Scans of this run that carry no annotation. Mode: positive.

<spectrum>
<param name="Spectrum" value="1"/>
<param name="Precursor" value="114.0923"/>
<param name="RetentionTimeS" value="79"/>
<mass>96.081 114.091</mass>
<rel_int>12 100</rel_int>
</spectrum>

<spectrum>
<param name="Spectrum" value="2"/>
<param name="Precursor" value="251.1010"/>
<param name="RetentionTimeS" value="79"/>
<mass>83.084 84.044 183.096 202.119 209.954 214.917 216.938 232.925 234.950 251.104</mass>
<rel_int>22 21 29 21 23 20 45 20 41 100</rel_int>
</spectrum>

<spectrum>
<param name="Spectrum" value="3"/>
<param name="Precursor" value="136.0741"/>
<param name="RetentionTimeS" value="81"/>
<mass>126.047 136.072</mass>
<rel_int>23 100</rel_int>
</spectrum>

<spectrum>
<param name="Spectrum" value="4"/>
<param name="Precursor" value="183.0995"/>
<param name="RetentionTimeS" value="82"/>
<mass>97.974 133.978 141.957 143.997 148.962 152.047 152.079 159.971 173.060 183.099</mass>
<rel_int>8 7 10 7 6 9 7 23 7 100</rel_int>
</spectrum>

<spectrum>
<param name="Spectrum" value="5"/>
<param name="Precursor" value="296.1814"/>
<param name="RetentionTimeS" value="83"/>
<mass>95.084 136.072 183.101 184.102 266.029</mass>
<rel_int>20 20 100 25 23</rel_int>
</spectrum>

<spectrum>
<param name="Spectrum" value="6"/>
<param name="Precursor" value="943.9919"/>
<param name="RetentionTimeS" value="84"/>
<mass>185.101 300.150 431.375 601.885 678.714 695.943 713.346 793.031 831.952 943.991</mass>
<rel_int>36 26 20 19 21 21 28 32 20 100</rel_int>
</spectrum>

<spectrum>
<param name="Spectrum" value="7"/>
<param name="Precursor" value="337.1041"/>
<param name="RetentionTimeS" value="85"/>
<mass>223.105 291.084 301.373 302.837 332.884 335.159 337.100</mass>
<rel_int>14 13 30 19 12 16 100</rel_int>
</spectrum>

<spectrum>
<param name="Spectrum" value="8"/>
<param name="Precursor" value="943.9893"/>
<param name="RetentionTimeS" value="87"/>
<mass>407.394 556.756 560.866 654.254 658.713 662.701 784.368 942.009 943.993</mass>
<rel_int>5 20 13 24 15 14 5 12 100</rel_int>
</spectrum>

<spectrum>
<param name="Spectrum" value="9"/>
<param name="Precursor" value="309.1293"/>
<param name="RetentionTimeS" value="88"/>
<mass>136.070 201.915 233.174 292.073 293.098 306.766 307.135 307.168 309.126</mass>
<rel_int>22 23 20 20 25 6 29 27 100</rel_int>
</spectrum>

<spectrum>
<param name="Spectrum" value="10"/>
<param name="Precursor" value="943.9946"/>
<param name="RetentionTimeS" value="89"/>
<mass>322.859 768.702 799.707 865.654 877.660 940.878 942.014 943.989</mass>
<rel_int>22 16 14 9 19 4 12 100</rel_int>
</spectrum>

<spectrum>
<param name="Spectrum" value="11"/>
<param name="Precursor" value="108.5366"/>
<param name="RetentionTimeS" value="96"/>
<mass>87.003 89.949 98.512</mass>
<rel_int>28 14 100</rel_int>
</spectrum>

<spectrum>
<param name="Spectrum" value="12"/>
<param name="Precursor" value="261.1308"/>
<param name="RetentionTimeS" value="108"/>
<mass>114.095 143.107 151.099 181.035 207.133 209.153 220.090 240.055 245.017 261.131</mass>
<rel_int>12 10 13 10 7 9 9 10 14 100</rel_int>
</spectrum>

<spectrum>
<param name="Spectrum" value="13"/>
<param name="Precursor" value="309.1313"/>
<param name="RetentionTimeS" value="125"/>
<mass>84.961 121.047 175.133 196.078 197.114 230.893 286.107 290.031 290.893 309.130</mass>
<rel_int>13 11 14 8 11 10 21 11 20 100</rel_int>
</spectrum>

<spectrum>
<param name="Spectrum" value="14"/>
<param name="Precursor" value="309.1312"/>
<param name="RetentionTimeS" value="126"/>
<mass>123.109 233.031 247.075 287.112 291.087 300.909 303.045 306.842 306.971 309.131</mass>
<rel_int>10 11 8 9 9 8 9 4 6 100</rel_int>
</spectrum>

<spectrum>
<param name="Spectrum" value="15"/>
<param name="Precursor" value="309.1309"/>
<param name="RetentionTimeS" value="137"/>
<mass>172.112 185.085 220.825 230.089 243.013 267.014 267.053 273.097 295.935 309.132</mass>
<rel_int>18 17 18 19 19 16 23 22 19 100</rel_int>
</spectrum>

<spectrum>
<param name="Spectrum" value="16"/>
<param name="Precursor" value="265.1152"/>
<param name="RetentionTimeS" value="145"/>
<mass>93.068 99.051 174.170 199.065 201.096 236.997 249.117 263.126</mass>
<rel_int>76 97 62 89 16 100 46 54</rel_int>
</spectrum>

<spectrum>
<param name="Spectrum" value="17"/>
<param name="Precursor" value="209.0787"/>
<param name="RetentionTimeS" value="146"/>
<mass>137.061 138.992 165.013 173.078 202.017 209.078</mass>
<rel_int>18 12 4 23 19 100</rel_int>
</spectrum>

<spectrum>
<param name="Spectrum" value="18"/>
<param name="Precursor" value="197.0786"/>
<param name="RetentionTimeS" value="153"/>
<mass>153.014 197.078</mass>
<rel_int>14 100</rel_int>
</spectrum>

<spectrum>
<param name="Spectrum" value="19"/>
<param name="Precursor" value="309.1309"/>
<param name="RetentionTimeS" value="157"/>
<mass>200.024 207.067 212.919 245.076 263.029 264.916 292.141 299.085 307.137 309.132</mass>
<rel_int>20 17 19 17 15 14 15 17 17 100</rel_int>
</spectrum>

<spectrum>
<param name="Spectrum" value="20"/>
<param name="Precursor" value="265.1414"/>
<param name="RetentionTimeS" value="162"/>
<mass>140.076 162.010 172.996 183.107 215.025 215.060 231.102 233.941 247.125 265.139</mass>
<rel_int>42 31 27 31 70 27 73 39 47 100</rel_int>
</spectrum>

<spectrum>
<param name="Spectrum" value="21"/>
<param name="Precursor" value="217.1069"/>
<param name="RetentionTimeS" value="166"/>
<mass>101.061 111.042 133.930 155.067 155.085 160.130 174.951 198.122 199.101 217.111</mass>
<rel_int>33 21 26 20 32 28 23 27 21 100</rel_int>
</spectrum>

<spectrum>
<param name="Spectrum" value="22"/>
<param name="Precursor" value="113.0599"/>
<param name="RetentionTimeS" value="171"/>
<mass>90.016 100.857 113.061</mass>
<rel_int>10 5 100</rel_int>
</spectrum>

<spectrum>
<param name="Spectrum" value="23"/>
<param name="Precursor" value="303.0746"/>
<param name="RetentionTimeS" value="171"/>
<mass>97.064 113.063 124.993 161.011 236.902 259.046 261.111 275.080 293.091 303.077</mass>
<rel_int>20 25 23 33 26 23 28 29 24 100</rel_int>
</spectrum>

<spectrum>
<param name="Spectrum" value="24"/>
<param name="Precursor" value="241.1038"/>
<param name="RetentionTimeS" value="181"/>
<mass>84.961 99.041 135.078 137.094 215.019 222.008 229.069 232.937 239.283 241.105</mass>
<rel_int>17 16 17 20 17 22 16 23 13 100</rel_int>
</spectrum>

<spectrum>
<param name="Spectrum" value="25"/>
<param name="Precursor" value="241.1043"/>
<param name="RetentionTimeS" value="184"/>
<mass>164.154 177.911 179.113 198.963 227.102 241.105</mass>
<rel_int>16 16 13 16 9 100</rel_int>
</spectrum>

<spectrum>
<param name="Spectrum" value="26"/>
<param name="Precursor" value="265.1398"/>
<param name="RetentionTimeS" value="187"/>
<mass>105.076 149.078 151.045 183.102 207.101 209.115 246.071 246.903 255.096 263.080</mass>
<rel_int>65 65 76 62 88 65 68 88 91 100</rel_int>
</spectrum>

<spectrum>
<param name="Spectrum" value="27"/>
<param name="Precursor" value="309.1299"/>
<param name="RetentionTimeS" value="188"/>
<mass>123.125 173.007 249.117 259.049 263.055 263.081 279.080 307.111 307.147 309.131</mass>
<rel_int>15 10 14 14 11 11 15 11 27 100</rel_int>
</spectrum>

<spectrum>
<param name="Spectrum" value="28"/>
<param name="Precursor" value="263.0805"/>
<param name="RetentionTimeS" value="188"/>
<mass>113.059 156.062 177.911 194.927 227.063 233.041 239.934 245.071 246.037 263.083</mass>
<rel_int>38 58 35 36 48 32 29 100 45 62</rel_int>
</spectrum>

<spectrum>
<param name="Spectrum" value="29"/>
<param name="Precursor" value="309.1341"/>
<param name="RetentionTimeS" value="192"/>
<mass>125.101 130.059 153.125 261.089 263.110 291.077 291.134 292.137 307.157 309.139</mass>
<rel_int>12 13 16 14 16 9 100 31 12 86</rel_int>
</spectrum>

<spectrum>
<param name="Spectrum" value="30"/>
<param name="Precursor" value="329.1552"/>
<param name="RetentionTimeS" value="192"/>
<mass>125.075 211.072 246.859 275.165 276.919 303.028 308.152 311.191 327.182 329.158</mass>
<rel_int>16 16 15 15 14 15 14 18 16 100</rel_int>
</spectrum>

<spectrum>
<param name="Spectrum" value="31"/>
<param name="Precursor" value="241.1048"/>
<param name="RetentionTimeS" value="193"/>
<mass>151.028 167.102 183.137 232.935 241.106</mass>
<rel_int>18 14 19 19 100</rel_int>
</spectrum>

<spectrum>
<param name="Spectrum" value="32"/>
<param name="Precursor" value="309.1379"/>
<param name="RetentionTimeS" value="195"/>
<mass>99.046 121.039 154.100 179.087 184.156 184.174 250.165 251.209 291.133 309.134</mass>
<rel_int>15 13 19 14 13 15 18 17 52 100</rel_int>
</spectrum>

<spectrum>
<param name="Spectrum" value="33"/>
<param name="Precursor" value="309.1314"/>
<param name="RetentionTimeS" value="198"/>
<mass>114.057 176.898 183.987 231.939 241.108 243.796 283.040 297.029 304.878 309.130</mass>
<rel_int>25 29 38 21 24 21 22 26 24 100</rel_int>
</spectrum>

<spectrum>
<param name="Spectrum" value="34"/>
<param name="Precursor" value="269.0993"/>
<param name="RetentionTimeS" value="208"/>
<mass>151.121 170.076 209.897 212.037 232.913 250.934 252.124 252.959 257.987 269.100</mass>
<rel_int>8 13 8 9 9 7 8 9 9 100</rel_int>
</spectrum>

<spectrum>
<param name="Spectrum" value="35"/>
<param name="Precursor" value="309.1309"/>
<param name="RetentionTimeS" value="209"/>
<mass>108.042 113.051 156.079 185.093 214.926 266.917 271.163 290.883 299.075 309.128</mass>
<rel_int>30 17 17 23 30 20 25 25 25 100</rel_int>
</spectrum>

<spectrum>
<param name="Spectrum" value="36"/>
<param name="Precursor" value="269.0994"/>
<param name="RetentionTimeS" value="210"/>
<mass>113.045 130.930 195.137 211.090 216.949 222.085 251.168 252.024 267.174 269.099</mass>
<rel_int>13 15 22 15 22 12 21 17 24 100</rel_int>
</spectrum>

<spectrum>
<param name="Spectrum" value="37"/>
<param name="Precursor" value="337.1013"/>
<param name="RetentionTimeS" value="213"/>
<mass>136.919 186.067 291.199 298.077 316.904 319.120 321.891 334.674 335.144 335.188</mass>
<rel_int>88 78 100 53 88 69 81 31 81 66</rel_int>
</spectrum>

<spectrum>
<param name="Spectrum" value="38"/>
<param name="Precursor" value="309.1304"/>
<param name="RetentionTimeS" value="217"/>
<mass>162.020 212.916 254.867 258.159 262.148 263.139 298.162 298.214 307.165 309.130</mass>
<rel_int>27 20 20 19 20 20 26 20 26 100</rel_int>
</spectrum>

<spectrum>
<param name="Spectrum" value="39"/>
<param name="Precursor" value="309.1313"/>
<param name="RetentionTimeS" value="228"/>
<mass>76.039 229.075 239.009 239.955 254.883 267.124 269.156 273.907 284.885 309.129</mass>
<rel_int>19 16 18 17 28 20 15 14 24 100</rel_int>
</spectrum>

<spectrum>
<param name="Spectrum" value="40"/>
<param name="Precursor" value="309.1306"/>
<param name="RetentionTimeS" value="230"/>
<mass>101.059 117.090 215.888 245.225 257.228 270.877 285.127 293.172 307.146 309.131</mass>
<rel_int>14 15 13 6 13 12 15 12 9 100</rel_int>
</spectrum>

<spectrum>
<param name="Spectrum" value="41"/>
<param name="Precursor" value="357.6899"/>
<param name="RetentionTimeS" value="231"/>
<mass>100.085 104.109 105.106 109.101 161.135 162.023 179.045 184.072 197.150 258.112</mass>
<rel_int>52 57 58 52 65 52 52 75 57 100</rel_int>
</spectrum>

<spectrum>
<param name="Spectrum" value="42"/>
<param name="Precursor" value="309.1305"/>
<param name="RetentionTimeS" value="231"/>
<mass>115.112 175.222 231.102 237.101 260.899 273.120 287.115 290.095 291.139 309.132</mass>
<rel_int>22 26 21 43 21 24 19 21 29 100</rel_int>
</spectrum>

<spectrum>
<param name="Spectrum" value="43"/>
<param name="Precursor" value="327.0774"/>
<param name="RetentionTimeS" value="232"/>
<mass>173.096 183.066 184.069 201.078 219.062 237.098 291.062 309.066 317.047 327.077</mass>
<rel_int>19 21 16 29 15 28 35 21 19 100</rel_int>
</spectrum>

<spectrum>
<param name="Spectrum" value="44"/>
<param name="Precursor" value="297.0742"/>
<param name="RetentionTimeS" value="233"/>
<mass>127.105 183.101 214.935 218.082 235.121 238.099 239.099 253.179 281.013 297.074</mass>
<rel_int>13 13 14 17 19 17 13 14 16 100</rel_int>
</spectrum>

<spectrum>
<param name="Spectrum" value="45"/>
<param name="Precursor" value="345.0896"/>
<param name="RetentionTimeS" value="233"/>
<mass>146.946 148.940 183.067 201.059 201.082 219.095 237.100 315.289 327.078 345.088</mass>
<rel_int>13 12 18 14 24 13 27 13 100 37</rel_int>
</spectrum>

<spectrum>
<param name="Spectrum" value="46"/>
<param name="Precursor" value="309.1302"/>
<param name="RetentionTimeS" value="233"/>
<mass>155.105 168.867 202.088 203.057 209.112 216.125 219.089 237.101 293.180 309.130</mass>
<rel_int>24 18 24 21 18 20 27 34 19 100</rel_int>
</spectrum>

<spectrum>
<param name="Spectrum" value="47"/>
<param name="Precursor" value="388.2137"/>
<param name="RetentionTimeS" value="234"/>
<mass>99.082 107.051 151.113 161.097 213.166 231.185 249.183 268.174 371.191 388.215</mass>
<rel_int>31 20 22 23 23 30 36 23 28 100</rel_int>
</spectrum>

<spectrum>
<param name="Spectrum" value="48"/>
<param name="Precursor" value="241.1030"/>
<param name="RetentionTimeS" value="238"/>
<mass>159.031 168.992 184.938 195.100 201.064 208.039</mass>
<rel_int>67 70 100 67 90 90</rel_int>
</spectrum>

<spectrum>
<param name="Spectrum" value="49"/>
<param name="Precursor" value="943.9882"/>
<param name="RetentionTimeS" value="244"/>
<mass>104.115 223.105 271.205 489.406 549.180 754.251 781.094 889.276 914.996 943.990</mass>
<rel_int>22 20 21 18 18 18 23 20 34 100</rel_int>
</spectrum>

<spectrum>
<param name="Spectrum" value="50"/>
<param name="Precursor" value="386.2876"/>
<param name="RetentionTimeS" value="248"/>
<mass>163.158 189.172 200.125 317.099 320.876 321.843 324.812 349.863 368.885 386.286</mass>
<rel_int>22 23 23 26 27 24 23 22 22 100</rel_int>
</spectrum>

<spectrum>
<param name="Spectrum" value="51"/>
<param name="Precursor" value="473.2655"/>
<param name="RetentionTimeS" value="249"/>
<mass>100.083 179.049 243.044 277.167 277.214 399.215 455.274 457.248 471.310 473.266</mass>
<rel_int>23 35 23 22 38 25 24 33 35 100</rel_int>
</spectrum>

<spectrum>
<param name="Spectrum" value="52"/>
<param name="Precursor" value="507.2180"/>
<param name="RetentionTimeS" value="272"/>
<mass>89.064 137.061 177.110 264.884 265.104 322.373 375.150 378.010 418.128 464.036</mass>
<rel_int>20 18 14 14 100 14 21 16 18 17</rel_int>
</spectrum>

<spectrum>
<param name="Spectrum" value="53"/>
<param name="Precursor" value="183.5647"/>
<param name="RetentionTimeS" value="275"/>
<mass>124.992 143.002 145.013 159.970 161.013 163.028 172.057 179.022 181.036 181.063</mass>
<rel_int>41 40 14 22 29 22 54 100 17 32</rel_int>
</spectrum>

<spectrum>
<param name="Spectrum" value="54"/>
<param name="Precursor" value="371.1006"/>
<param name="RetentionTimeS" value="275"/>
<mass>88.115 113.061 142.985 143.004 163.031 231.054 249.071 275.080 343.101 371.101</mass>
<rel_int>7 9 10 13 13 8 17 37 12 100</rel_int>
</spectrum>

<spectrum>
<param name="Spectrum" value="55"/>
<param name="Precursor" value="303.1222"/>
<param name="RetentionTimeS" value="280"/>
<mass>113.060 148.992 149.977 223.113 236.173 240.234 267.909 287.149 301.284 303.118</mass>
<rel_int>100 68 22 32 26 47 33 23 26 23</rel_int>
</spectrum>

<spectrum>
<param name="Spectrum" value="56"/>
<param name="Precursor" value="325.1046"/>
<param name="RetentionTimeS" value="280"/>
<mass>165.085 186.135 259.088 264.119 271.172 275.049 307.209 314.999 316.886 325.105</mass>
<rel_int>20 14 12 13 14 11 10 23 13 100</rel_int>
</spectrum>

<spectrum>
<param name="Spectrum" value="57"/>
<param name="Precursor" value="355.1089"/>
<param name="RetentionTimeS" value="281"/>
<mass>211.102 229.103 247.119 265.134 283.145 307.156 337.096 339.102 353.100 355.110</mass>
<rel_int>24 19 27 14 14 13 33 15 14 100</rel_int>
</spectrum>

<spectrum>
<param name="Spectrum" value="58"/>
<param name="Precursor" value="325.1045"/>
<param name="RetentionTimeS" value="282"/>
<mass>123.076 152.955 167.195 169.201 171.090 209.052 253.122 312.389 323.181 325.103</mass>
<rel_int>20 15 15 19 17 14 21 17 15 100</rel_int>
</spectrum>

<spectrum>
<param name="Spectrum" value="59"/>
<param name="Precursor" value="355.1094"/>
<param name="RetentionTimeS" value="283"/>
<mass>106.073 109.101 208.154 229.113 247.125 265.132 337.097 353.160 353.193 355.107</mass>
<rel_int>30 29 35 60 100 41 70 61 44 71</rel_int>
</spectrum>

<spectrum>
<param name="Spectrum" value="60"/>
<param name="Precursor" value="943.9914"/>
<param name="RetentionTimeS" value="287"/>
<mass>316.089 363.215 475.694 480.086 622.714 794.943 832.755 910.690 935.582 943.998</mass>
<rel_int>23 21 23 21 29 29 26 31 29 100</rel_int>
</spectrum>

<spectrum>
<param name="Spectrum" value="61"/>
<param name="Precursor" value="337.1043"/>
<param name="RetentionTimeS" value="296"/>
<mass>215.023 254.944 277.144 281.130 282.906 292.887 318.871 319.209 335.223 337.101</mass>
<rel_int>21 19 17 28 24 21 21 17 35 100</rel_int>
</spectrum>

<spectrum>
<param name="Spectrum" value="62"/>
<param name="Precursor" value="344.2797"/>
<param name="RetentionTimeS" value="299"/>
<mass>111.090 124.123 144.097 233.077 240.236 261.884 297.183 326.879 331.055 344.285</mass>
<rel_int>28 30 27 31 31 30 22 22 27 100</rel_int>
</spectrum>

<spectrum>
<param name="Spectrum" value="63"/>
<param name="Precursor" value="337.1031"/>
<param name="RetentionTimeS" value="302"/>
<mass>101.061 125.021 257.104 277.141 286.977 291.155 318.882 335.188 335.228 337.104</mass>
<rel_int>27 24 20 23 28 19 24 24 25 100</rel_int>
</spectrum>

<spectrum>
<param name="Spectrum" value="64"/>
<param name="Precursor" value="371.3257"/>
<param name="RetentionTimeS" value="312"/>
<mass>85.030 153.137 159.081 190.120 268.264 269.266 290.948 311.223 360.367 371.322</mass>
<rel_int>2 2 3 2 100 31 3 5 2 14</rel_int>
</spectrum>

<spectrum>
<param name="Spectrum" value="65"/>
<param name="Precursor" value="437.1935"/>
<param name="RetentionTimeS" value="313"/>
<mass>202.062 263.065 268.255 313.108 335.100 350.839 362.862 389.298 435.272 437.196</mass>
<rel_int>17 17 12 12 14 16 15 11 12 100</rel_int>
</spectrum>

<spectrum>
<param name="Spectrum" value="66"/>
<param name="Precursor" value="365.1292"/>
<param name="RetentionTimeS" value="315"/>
<mass>110.072 152.010 200.977 239.132 275.156 276.155 277.163 293.162 347.118 365.128</mass>
<rel_int>23 24 24 24 70 28 25 23 22 100</rel_int>
</spectrum>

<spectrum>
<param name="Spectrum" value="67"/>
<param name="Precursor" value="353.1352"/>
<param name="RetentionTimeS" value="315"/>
<mass>129.067 147.074 195.983 209.187 274.194 330.044 333.105 337.126 351.216 353.138</mass>
<rel_int>24 12 17 12 11 13 11 9 14 100</rel_int>
</spectrum>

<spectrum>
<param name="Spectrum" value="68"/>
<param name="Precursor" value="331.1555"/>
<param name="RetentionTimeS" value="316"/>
<mass>113.061 137.066 148.987 149.025 149.062 149.987 166.997 168.997 216.913 331.160</mass>
<rel_int>16 15 100 14 19 16 30 19 19 22</rel_int>
</spectrum>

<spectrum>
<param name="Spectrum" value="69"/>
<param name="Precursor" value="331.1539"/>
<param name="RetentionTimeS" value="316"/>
<mass>148.988 150.985 167.002 189.113 215.996 308.890 312.255 315.119 329.137 331.156</mass>
<rel_int>100 22 35 11 11 13 14 9 7 50</rel_int>
</spectrum>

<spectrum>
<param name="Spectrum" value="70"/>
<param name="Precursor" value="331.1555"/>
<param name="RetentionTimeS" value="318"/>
<mass>113.059 148.988 149.064 149.992 167.003 171.113 193.128 291.189 329.307 331.153</mass>
<rel_int>12 100 16 13 16 10 11 10 11 48</rel_int>
</spectrum>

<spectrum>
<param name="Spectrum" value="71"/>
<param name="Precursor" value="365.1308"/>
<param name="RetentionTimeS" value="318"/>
<mass>210.113 239.131 257.140 275.152 276.154 277.190 293.164 356.131 363.250 365.129</mass>
<rel_int>19 34 73 83 23 26 22 19 20 100</rel_int>
</spectrum>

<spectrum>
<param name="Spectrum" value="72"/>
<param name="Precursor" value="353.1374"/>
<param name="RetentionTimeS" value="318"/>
<mass>245.154 251.139 256.906 308.107 333.229 351.217 353.136</mass>
<rel_int>6 5 8 1 5 3 100</rel_int>
</spectrum>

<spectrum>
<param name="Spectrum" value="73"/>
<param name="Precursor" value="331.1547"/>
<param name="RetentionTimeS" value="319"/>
<mass>148.988 149.986 150.986 151.079 167.001 184.189 268.267 279.220 297.245 331.156</mass>
<rel_int>100 7 6 6 6 8 7 6 7 39</rel_int>
</spectrum>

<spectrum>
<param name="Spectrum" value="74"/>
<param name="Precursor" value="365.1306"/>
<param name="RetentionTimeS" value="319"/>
<mass>107.082 239.129 257.117 257.143 258.146 275.153 293.165 347.120 349.107 365.131</mass>
<rel_int>13 24 13 67 11 100 38 34 14 97</rel_int>
</spectrum>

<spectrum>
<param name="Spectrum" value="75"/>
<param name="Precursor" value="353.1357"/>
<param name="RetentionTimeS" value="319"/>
<mass>129.063 248.144 275.132 294.218 309.913 330.921 333.163 333.203 351.219 353.138</mass>
<rel_int>10 6 5 6 9 6 11 4 8 100</rel_int>
</spectrum>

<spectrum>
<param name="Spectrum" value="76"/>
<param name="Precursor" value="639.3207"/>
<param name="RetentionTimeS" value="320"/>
<mass>148.987 167.008 276.962 331.152 332.159 333.151 379.234 587.172 615.643 623.382</mass>
<rel_int>37 9 13 100 37 10 9 10 12 10</rel_int>
</spectrum>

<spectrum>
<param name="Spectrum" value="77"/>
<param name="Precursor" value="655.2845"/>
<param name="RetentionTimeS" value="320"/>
<mass>148.983 275.157 290.954 308.956 331.158 347.119 383.142 473.120 491.127 655.281</mass>
<rel_int>31 30 55 47 100 39 32 51 60 37</rel_int>
</spectrum>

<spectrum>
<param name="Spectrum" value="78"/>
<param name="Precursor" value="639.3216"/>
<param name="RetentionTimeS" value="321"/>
<mass>148.989 256.150 331.154 332.161 333.147 343.223 344.327 365.077 531.068 635.370</mass>
<rel_int>78 12 100 23 14 10 10 10 10 10</rel_int>
</spectrum>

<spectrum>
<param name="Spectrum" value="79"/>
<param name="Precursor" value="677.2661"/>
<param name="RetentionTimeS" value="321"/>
<mass>258.156 336.139 337.104 353.139 366.307 467.042 569.285 661.292 675.753 677.270</mass>
<rel_int>10 11 14 30 15 10 13 14 19 100</rel_int>
</spectrum>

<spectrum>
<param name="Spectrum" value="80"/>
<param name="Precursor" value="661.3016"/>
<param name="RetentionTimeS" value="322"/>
<mass>89.056 152.987 257.144 277.164 337.068 353.137 354.138 365.131 371.149 377.251</mass>
<rel_int>10 9 9 10 9 100 19 22 12 10</rel_int>
</spectrum>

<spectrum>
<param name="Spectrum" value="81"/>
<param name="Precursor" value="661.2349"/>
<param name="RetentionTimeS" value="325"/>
<mass>202.113 229.081 239.130 249.044 257.143 337.122 353.134 365.129 410.159 661.235</mass>
<rel_int>18 19 39 16 37 18 100 43 19 70</rel_int>
</spectrum>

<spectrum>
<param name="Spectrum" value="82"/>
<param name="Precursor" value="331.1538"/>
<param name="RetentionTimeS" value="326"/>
<mass>148.987 149.060 149.109 149.992 150.065 150.983 166.973 276.160 297.166 311.158</mass>
<rel_int>90 100 15 27 14 20 15 18 18 18</rel_int>
</spectrum>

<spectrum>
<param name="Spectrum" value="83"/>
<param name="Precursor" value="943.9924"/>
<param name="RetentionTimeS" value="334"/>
<mass>117.090 177.104 253.071 268.014 321.169 413.255 544.303 866.780 932.315 943.995</mass>
<rel_int>31 26 22 25 30 23 21 21 30 100</rel_int>
</spectrum>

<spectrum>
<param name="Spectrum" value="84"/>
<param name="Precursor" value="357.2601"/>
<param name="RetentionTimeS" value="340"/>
<mass>163.080 218.076 227.898 271.054 295.178 339.383 341.035 346.878 347.981 357.259</mass>
<rel_int>9 10 12 12 12 11 10 27 14 100</rel_int>
</spectrum>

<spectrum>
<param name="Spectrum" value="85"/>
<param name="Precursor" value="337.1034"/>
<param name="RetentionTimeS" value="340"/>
<mass>83.021 115.112 195.120 206.045 233.899 245.070 274.030 290.900 330.957 337.107</mass>
<rel_int>11 19 20 13 20 15 21 16 15 100</rel_int>
</spectrum>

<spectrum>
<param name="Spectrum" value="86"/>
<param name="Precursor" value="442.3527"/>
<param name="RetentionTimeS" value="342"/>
<mass>85.029 111.115 133.108 204.126 265.175 278.086 369.267 420.831 437.144 442.351</mass>
<rel_int>27 24 30 23 25 24 27 25 26 100</rel_int>
</spectrum>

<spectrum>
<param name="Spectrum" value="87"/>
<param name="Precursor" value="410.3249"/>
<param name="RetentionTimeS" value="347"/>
<mass>95.088 109.103 135.117 147.113 181.084 189.994 240.101 351.255 353.131 407.852</mass>
<rel_int>91 94 80 80 71 89 69 91 100 91</rel_int>
</spectrum>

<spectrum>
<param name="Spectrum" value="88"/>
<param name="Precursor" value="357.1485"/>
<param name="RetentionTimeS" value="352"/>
<mass>93.072 172.939 180.181 217.142 246.228 250.068 263.088 265.247 355.150 357.149</mass>
<rel_int>22 18 19 23 20 18 17 18 19 100</rel_int>
</spectrum>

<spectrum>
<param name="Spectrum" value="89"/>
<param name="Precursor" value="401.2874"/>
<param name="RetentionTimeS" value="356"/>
<mass>86.031 113.061 174.075 246.115 263.078 272.164 296.293 297.302 399.368 401.290</mass>
<rel_int>15 17 21 14 20 16 23 14 17 100</rel_int>
</spectrum>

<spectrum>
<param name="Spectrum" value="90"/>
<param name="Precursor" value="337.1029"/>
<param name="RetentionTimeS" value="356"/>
<mass>179.066 195.123 253.870 267.066 282.913 290.905 315.159 318.249 335.100 337.103</mass>
<rel_int>22 21 20 25 17 25 17 21 24 100</rel_int>
</spectrum>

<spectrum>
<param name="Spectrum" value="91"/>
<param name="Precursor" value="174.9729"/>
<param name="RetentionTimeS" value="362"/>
<mass>95.084 133.952 156.960 158.065 169.020 174.973</mass>
<rel_int>25 13 17 11 17 100</rel_int>
</spectrum>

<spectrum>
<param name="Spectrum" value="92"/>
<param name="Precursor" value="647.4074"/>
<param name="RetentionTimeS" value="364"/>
<mass>121.106 145.061 161.134 189.042 223.164 243.175 340.271 365.137 581.055 647.405</mass>
<rel_int>23 20 20 21 26 20 22 21 20 100</rel_int>
</spectrum>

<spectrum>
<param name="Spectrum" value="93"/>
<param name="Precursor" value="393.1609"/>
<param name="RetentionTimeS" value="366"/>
<mass>227.258 249.221 267.167 285.171 287.210 303.189 359.204 375.152 376.177 393.166</mass>
<rel_int>20 22 69 48 21 82 19 40 21 100</rel_int>
</spectrum>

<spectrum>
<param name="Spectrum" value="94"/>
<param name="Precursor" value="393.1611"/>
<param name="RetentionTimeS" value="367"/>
<mass>267.167 285.175 286.167 303.183 305.214 321.206 357.296 361.680 375.151 393.161</mass>
<rel_int>18 21 13 63 15 16 16 16 19 100</rel_int>
</spectrum>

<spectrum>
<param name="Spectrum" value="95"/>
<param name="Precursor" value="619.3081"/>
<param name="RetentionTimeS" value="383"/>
<mass>265.096 309.191 369.080 372.804 381.175 492.431 499.360 539.352 539.445 619.309</mass>
<rel_int>14 14 14 17 12 12 13 21 16 100</rel_int>
</spectrum>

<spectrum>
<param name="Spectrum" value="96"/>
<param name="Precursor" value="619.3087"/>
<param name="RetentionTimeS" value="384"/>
<mass>98.002 381.187 382.241 437.843 481.287 499.358 543.647 573.080 617.279 619.312</mass>
<rel_int>17 23 19 25 26 34 18 16 22 100</rel_int>
</spectrum>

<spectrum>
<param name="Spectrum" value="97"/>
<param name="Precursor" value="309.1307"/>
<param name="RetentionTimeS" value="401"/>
<mass>101.065 105.031 175.033 196.106 220.888 279.157 290.904 291.114 293.232 309.129</mass>
<rel_int>9 16 13 12 12 12 16 10 10 100</rel_int>
</spectrum>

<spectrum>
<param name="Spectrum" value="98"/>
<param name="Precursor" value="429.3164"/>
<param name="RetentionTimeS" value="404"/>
<mass>188.159 203.020 226.961 229.105 311.295 312.297 320.209 402.264 413.286 415.179</mass>
<rel_int>43 43 59 45 100 45 43 43 41 41</rel_int>
</spectrum>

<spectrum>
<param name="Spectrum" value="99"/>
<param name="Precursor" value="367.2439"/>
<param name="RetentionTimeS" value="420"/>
<mass>97.105 239.241 269.797 319.152 321.173 326.163 340.183 346.178 365.275 367.244</mass>
<rel_int>19 18 16 20 19 22 15 17 17 100</rel_int>
</spectrum>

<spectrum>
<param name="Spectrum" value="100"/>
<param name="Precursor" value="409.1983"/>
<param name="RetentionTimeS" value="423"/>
<mass>152.965 173.991 193.081 261.070 280.286 298.308 389.267 407.229 407.346 409.201</mass>
<rel_int>10 12 8 14 10 4 11 14 9 100</rel_int>
</spectrum>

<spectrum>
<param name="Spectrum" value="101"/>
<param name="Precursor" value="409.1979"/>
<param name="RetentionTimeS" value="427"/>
<mass>155.023 173.146 173.991 193.006 207.162 252.125 278.146 283.281 361.237 409.199</mass>
<rel_int>11 11 14 14 10 16 12 11 15 100</rel_int>
</spectrum>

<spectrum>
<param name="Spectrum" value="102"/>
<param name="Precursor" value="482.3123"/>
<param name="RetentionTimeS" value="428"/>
<mass>133.092 279.230 354.771 373.219 403.238 408.213 411.322 460.176 480.231 482.311</mass>
<rel_int>25 25 27 23 26 24 23 26 26 100</rel_int>
</spectrum>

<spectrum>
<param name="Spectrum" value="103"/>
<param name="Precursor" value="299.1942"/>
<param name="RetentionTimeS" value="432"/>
<mass>108.092 151.106 201.022 253.908 257.244 280.135 280.912 297.241 299.193</mass>
<rel_int>26 28 12 22 21 16 20 21 100</rel_int>
</spectrum>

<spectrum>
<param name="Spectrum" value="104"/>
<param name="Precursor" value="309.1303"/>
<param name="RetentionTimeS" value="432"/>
<mass>129.088 155.033 161.064 191.143 199.028 200.853 268.288 293.180 293.289 309.129</mass>
<rel_int>13 14 24 17 11 11 15 12 10 100</rel_int>
</spectrum>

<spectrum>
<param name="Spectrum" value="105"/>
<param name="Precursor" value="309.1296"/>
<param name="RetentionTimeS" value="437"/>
<mass>110.099 148.956 167.145 182.162 190.136 217.188 224.086 248.871 307.187 309.129</mass>
<rel_int>19 15 17 16 15 15 20 17 15 100</rel_int>
</spectrum>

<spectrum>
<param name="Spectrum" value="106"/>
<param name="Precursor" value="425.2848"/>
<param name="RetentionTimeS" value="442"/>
<mass>161.124 184.884 248.780 282.129 318.238 323.736 365.132 380.207 402.128 425.287</mass>
<rel_int>3 3 3 2 3 4 3 4 4 100</rel_int>
</spectrum>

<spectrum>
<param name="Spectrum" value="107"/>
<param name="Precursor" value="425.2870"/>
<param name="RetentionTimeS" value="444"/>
<mass>141.148 157.113 316.972 319.291 321.787 372.801 407.333 415.286 423.219 425.287</mass>
<rel_int>6 5 6 7 6 5 5 7 5 100</rel_int>
</spectrum>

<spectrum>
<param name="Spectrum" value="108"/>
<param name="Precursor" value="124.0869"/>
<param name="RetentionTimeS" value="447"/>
<mass>123.089 123.114 124.087</mass>
<rel_int>16 26 100</rel_int>
</spectrum>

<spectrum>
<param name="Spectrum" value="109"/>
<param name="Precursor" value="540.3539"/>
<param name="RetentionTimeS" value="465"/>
<mass>89.051 89.064 170.200 177.115 178.118 529.354 537.615 537.885 538.581 540.354</mass>
<rel_int>17 20 16 19 19 17 18 20 17 100</rel_int>
</spectrum>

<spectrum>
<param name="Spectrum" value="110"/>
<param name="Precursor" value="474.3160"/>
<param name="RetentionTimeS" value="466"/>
<mass>83.104 85.093 90.068 133.088 175.099 210.110 463.328 471.371 472.370 474.317</mass>
<rel_int>11 10 10 16 10 10 10 23 20 100</rel_int>
</spectrum>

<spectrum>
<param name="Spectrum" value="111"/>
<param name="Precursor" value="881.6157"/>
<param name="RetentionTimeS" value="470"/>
<mass>133.055 260.144 393.040 545.107 629.317 745.844 762.558 864.758 878.953 881.616</mass>
<rel_int>19 20 28 23 26 23 19 20 19 100</rel_int>
</spectrum>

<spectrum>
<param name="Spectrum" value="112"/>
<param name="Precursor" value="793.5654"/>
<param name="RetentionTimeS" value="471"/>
<mass>133.085 231.196 337.122 559.625 631.972 773.457 790.414 791.492 791.904 793.564</mass>
<rel_int>3 3 4 2 4 3 2 4 2 100</rel_int>
</spectrum>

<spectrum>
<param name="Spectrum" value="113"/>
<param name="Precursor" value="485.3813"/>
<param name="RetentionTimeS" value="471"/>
<mass>161.084 177.157 199.126 243.125 320.234 371.817 447.084 467.284 483.390 485.381</mass>
<rel_int>13 17 14 11 13 11 11 11 14 100</rel_int>
</spectrum>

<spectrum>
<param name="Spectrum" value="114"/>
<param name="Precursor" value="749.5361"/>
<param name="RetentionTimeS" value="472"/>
<mass>115.112 177.110 274.056 585.426 648.458 694.461 745.601 746.534 747.813 749.537</mass>
<rel_int>5 5 4 4 4 4 4 4 4 100</rel_int>
</spectrum>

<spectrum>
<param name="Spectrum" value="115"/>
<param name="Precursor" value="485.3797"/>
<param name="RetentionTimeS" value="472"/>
<mass>299.788 406.895 440.836 485.381</mass>
<rel_int>4 16 18 100</rel_int>
</spectrum>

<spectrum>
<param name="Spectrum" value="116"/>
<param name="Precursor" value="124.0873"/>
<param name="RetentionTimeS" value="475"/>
<mass>123.092 124.087</mass>
<rel_int>23 100</rel_int>
</spectrum>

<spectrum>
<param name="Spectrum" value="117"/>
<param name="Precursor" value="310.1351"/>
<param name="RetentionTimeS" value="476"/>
<mass>97.064 137.122 197.072 211.165 271.261 291.271 292.870 301.010 304.892 310.133</mass>
<rel_int>52 28 41 65 50 28 43 30 50 100</rel_int>
</spectrum>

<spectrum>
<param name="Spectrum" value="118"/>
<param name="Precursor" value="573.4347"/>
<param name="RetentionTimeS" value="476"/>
<mass>90.976 117.090 160.981 236.973 346.786 425.161 523.355 540.491 571.449 573.433</mass>
<rel_int>10 11 10 9 9 10 7 9 10 100</rel_int>
</spectrum>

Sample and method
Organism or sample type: Homo sapiens
Instrument: maXis
Preparation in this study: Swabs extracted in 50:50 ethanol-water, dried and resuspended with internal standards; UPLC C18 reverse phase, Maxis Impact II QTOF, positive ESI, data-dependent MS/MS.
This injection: clinical group: healthy; time: Week 6; method: reverse phase C18, positive ESI, Maxis Impact II; material: skin swab, armpit
Study: Lululemon clothes study
Tags: clothes, beauty
MassIVE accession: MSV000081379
